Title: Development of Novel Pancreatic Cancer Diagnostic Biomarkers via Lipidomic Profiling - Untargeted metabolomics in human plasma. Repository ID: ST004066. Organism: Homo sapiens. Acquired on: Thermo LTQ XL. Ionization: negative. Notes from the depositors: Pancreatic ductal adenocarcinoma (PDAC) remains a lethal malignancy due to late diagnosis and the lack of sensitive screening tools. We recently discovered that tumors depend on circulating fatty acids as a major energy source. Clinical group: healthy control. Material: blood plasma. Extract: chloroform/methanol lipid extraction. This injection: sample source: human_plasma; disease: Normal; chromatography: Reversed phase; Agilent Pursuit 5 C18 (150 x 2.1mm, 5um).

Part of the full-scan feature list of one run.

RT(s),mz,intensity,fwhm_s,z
177,170.9,1.3e5,50,-
180,215.2,5.3e4,4,-
185,181.0,2.6e5,72,-
185,175.0,2.1e5,78,-
185,321.2,1.8e5,7,-
185,238.9,1.5e5,33,-
185,242.9,8.1e4,34,-
185,169.0,7.1e4,37,-
185,159.0,5.9e4,18,-
185,173.1,5.8e4,31,-
187,239.1,1.2e5,8,-
189,311.2,1.0e5,12,-
189,475.3,6.2e4,2,-
198,391.3,6.1e6,6,1
198,427.3,1.5e6,6,1
198,429.3,4.8e5,6,1
198,459.3,3.2e5,7,1
198,449.3,2.5e5,8,-
198,454.3,1.3e5,4,-
198,451.3,7.3e4,4,-
201,113.0,1.0e6,86,-
201,325.2,1.3e5,13,-
201,105.0,1.0e5,22,-
203,293.2,1.6e5,7,-
203,94.9,5.3e4,8,-
204,241.2,7.7e4,4,-
205,250.1,9.2e5,6,1
207,376.2,5.7e4,3,-
209,238.9,1.0e5,21,-
209,242.9,6.4e4,20,-
210,170.9,8.2e4,21,-
210,306.9,4.8e4,9,-
210,159.0,4.5e4,9,-
212,323.2,6.1e5,6,-
212,313.1,3.1e5,6,-
212,277.2,1.6e5,6,-
212,315.1,1.3e5,5,-
214,339.2,1.3e5,10,-
215,229.2,4.9e4,9,-
215,297.2,6.4e4,7,-
217,249.0,1.6e5,26,-
217,316.9,6.3e4,18,-
217,306.9,4.8e4,6,-
220,243.2,9.0e4,12,-
223,512.3,4.9e5,4,1
223,586.3,4.1e5,4,1
223,449.3,1.2e5,5,-
223,257.2,8.0e4,27,-
223,169.0,6.9e4,51,-
223,502.3,6.8e4,3,-
223,187.1,5.0e4,11,-
225,562.3,5.5e4,4,-
228,170.9,4.2e4,3,-
230,473.3,1.1e6,6,1
230,378.2,1.5e5,6,-
230,528.3,6.9e4,4,-
231,538.3,5.6e5,5,1
232,299.3,9.9e4,17,-
232,173.1,9.5e4,50,-
232,243.2,5.9e4,3,-
235,187.1,4.5e4,4,-
236,249.1,1.6e5,4,-
236,285.2,8.2e4,32,-
237,612.3,1.8e5,4,1
238,588.3,4.6e5,5,1
238,524.3,2.1e5,5,1
238,526.3,9.0e4,4,-
239,500.3,2.3e5,5,1
241,564.3,1.9e6,5,1
241,295.2,5.7e4,3,-
242,476.3,4.3e5,5,1
242,554.3,1.1e5,6,-
242,632.3,5.3e4,4,-
244,346.2,6.0e4,2,-
247,379.2,4.1e5,4,1
247,530.3,1.4e5,14,-
247,333.2,1.1e5,4,-
247,608.3,8.6e4,8,-
247,369.2,5.7e4,3,-
248,257.2,4.1e4,3,-
248,181.0,7.6e4,8,-
248,103.0,5.9e4,7,-
249,187.1,4.5e4,6,-
249,344.0,4.4e4,9,-
249,145.1,4.1e4,4,-
250,590.3,1.2e5,4,-
250,566.3,1.2e5,4,-
251,532.3,3.5e4,7,-
252,531.3,3.3e4,5,-
252,155.0,3.8e4,5,-
254,540.3,3.8e6,7,1
254,115.2,2.9e4,4,-
254,233.2,2.7e4,3,-
254,452.3,2.2e5,5,1
254,480.3,4.8e4,5,-
257,339.2,1.8e5,4,-
258,297.2,1.5e5,5,-
259,566.3,1.6e6,5,1
259,478.3,2.1e5,4,1
259,556.3,9.2e4,5,-
259,634.3,7.1e4,5,-
260,301.2,3.0e5,4,1
262,271.2,6.6e5,4,1
262,389.2,7.2e4,2,-
262,313.3,6.1e4,20,-
264,277.2,7.1e4,4,-
265,524.3,1.3e5,5,-
265,436.3,1.1e5,5,-
266,465.3,9.2e4,8,-
266,187.1,4.1e4,5,-
267,297.2,5.3e4,4,-
268,554.3,1.4e5,6,-
269,360.3,4.2e4,3,-
269,238.9,4.8e4,6,-
269,175.0,4.3e4,8,-
270,181.0,1.7e5,19,-
270,316.9,6.1e4,8,-
271,113.0,7.4e5,21,-
271,249.0,1.6e5,11,-
271,526.3,9.3e4,4,-
272,479.4,1.2e5,8,-
272,735.6,9.2e4,8,-
272,363.2,3.4e5,4,1
273,327.2,2.0e6,5,1
273,395.2,1.8e5,5,-
273,283.2,1.2e5,4,-
275,669.6,5.3e4,2,-
277,303.2,4.8e5,5,1
277,659.5,1.2e5,8,1
277,103.0,1.2e5,17,-
277,344.0,6.4e4,20,-
278,349.3,5.8e5,4,1
278,351.3,1.8e5,2,-
278,391.3,3.1e5,3,-
279,465.3,3.3e5,14,-
279,359.3,2.9e5,4,-
279,493.4,8.4e4,2,-
279,396.2,8.0e4,3,-
280,299.3,2.0e5,4,-
280,341.3,1.6e5,5,-
280,313.3,1.5e5,5,-
280,445.3,1.4e5,5,-
280,279.2,1.3e6,3,1
280,327.3,1.5e5,5,-
280,325.2,1.4e5,3,-
281,363.2,2.5e5,3,-
281,480.3,3.0e5,4,-
282,329.2,1.5e5,4,-
282,568.4,1.7e6,5,1
282,744.4,1.1e5,4,-
282,558.3,8.0e4,5,-
283,636.3,6.1e4,5,-
284,213.0,4.7e4,10,-
286,187.1,5.1e4,8,-
286,145.1,3.8e4,6,-
286,466.3,9.5e4,13,-
286,173.1,9.2e4,10,-
286,493.4,4.0e4,3,-
286,169.0,4.0e4,9,-
286,159.1,3.6e4,5,-
290,479.3,7.9e4,5,-
291,299.3,1.6e5,6,-
292,238.9,4.9e4,6,-
293,103.0,9.7e4,9,-
293,464.3,6.3e4,3,-
295,441.4,9.5e4,4,-
295,255.2,5.8e5,4,-
295,327.3,3.1e5,6,-
295,355.3,1.6e5,12,-
295,301.2,1.3e5,3,-
295,313.3,7.9e4,7,-
295,297.2,6.8e4,3,-
296,181.0,3.2e5,13,-
296,325.3,1.0e5,4,-
296,447.3,7.9e4,4,-
296,113.0,1.1e6,21,-
296,249.0,3.2e5,13,-
296,316.9,1.5e5,14,-
299,317.2,1.5e5,5,-
299,331.3,2.0e5,4,-
299,493.3,1.6e5,8,-
300,281.2,1.9e6,4,1
300,327.3,3.2e5,4,-
300,341.3,1.7e5,11,-
300,369.3,1.4e5,11,-
300,344.0,1.1e5,12,-
300,507.3,9.2e4,4,-
300,383.4,7.8e4,13,-
301,297.2,1.9e5,4,-
301,397.4,1.5e5,4,-
301,344.3,8.7e4,3,-
302,393.3,2.5e5,4,-
302,334.3,1.7e5,4,-
304,337.3,7.5e4,3,-
305,173.1,1.1e5,22,-
305,187.1,6.2e4,5,-
305,201.1,4.8e4,3,-
305,229.2,4.6e4,3,-
309,377.3,6.5e5,6,1
309,387.3,2.5e5,5,1
